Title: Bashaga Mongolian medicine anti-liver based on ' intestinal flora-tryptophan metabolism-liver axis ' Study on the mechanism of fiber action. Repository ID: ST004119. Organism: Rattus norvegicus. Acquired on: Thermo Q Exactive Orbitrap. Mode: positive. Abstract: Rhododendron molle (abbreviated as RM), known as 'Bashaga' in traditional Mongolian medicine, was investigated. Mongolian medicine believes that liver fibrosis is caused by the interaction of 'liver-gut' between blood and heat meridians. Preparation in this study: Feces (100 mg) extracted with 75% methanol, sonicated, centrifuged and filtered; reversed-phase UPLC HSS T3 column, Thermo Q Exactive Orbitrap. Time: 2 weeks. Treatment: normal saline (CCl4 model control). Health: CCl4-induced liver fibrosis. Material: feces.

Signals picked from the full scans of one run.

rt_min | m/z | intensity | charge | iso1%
2.40 | 274.1401 | 4.6e5 | - | -
2.40 | 316.1505 | 4.6e5 | - | -
2.40 | 140.0344 | 4.5e5 | - | -
2.40 | 185.1288 | 4.1e5 | - | -
2.40 | 320.1453 | 4.1e5 | - | -
2.40 | 383.2294 | 4.0e5 | - | -
2.40 | 232.1184 | 4.0e5 | - | -
2.40 | 186.1128 | 3.9e5 | - | -
2.40 | 187.1444 | 3.8e5 | - | -
2.40 | 216.1234 | 3.6e5 | - | -
2.40 | 213.0873 | 3.5e5 | - | -
2.40 | 175.1193 | 3.5e5 | - | -
2.40 | 172.0971 | 3.5e5 | - | -
2.40 | 270.1339 | 3.5e5 | - | -
2.40 | 234.1338 | 3.3e5 | - | -
2.40 | 284.0991 | 3.1e5 | - | -
2.40 | 317.1708 | 3.1e5 | - | -
2.40 | 110.0606 | 3.0e5 | - | -
2.40 | 114.0667 | 3.0e5 | - | -
2.40 | 361.1718 | 2.9e5 | - | -
2.40 | 142.0502 | 2.8e5 | - | -
2.40 | 282.1200 | 2.8e5 | - | -
2.40 | 151.0869 | 2.7e5 | - | -
2.40 | 155.1181 | 2.7e5 | - | -
2.40 | 286.1288 | 2.6e5 | - | -
2.40 | 333.1660 | 2.5e5 | - | -
2.40 | 214.0713 | 2.4e5 | - | -
2.40 | 258.1088 | 2.2e5 | - | -
2.40 | 304.1031 | 2.0e5 | - | -
2.44 | 186.0764 | 1.6e6 | - | -
2.44 | 123.0445 | 1.5e6 | - | -
2.44 | 259.1656 | 1.1e6 | - | -
2.44 | 272.1244 | 9.8e5 | - | -
2.44 | 298.1765 | 9.5e5 | - | -
2.44 | 147.0444 | 8.8e5 | - | -
2.44 | 260.1972 | 8.5e5 | - | -
2.44 | 119.0496 | 7.4e5 | - | -
2.44 | 155.0341 | 6.8e5 | - | -
2.44 | 256.0928 | 6.7e5 | - | -
2.44 | 202.1440 | 6.0e5 | - | -
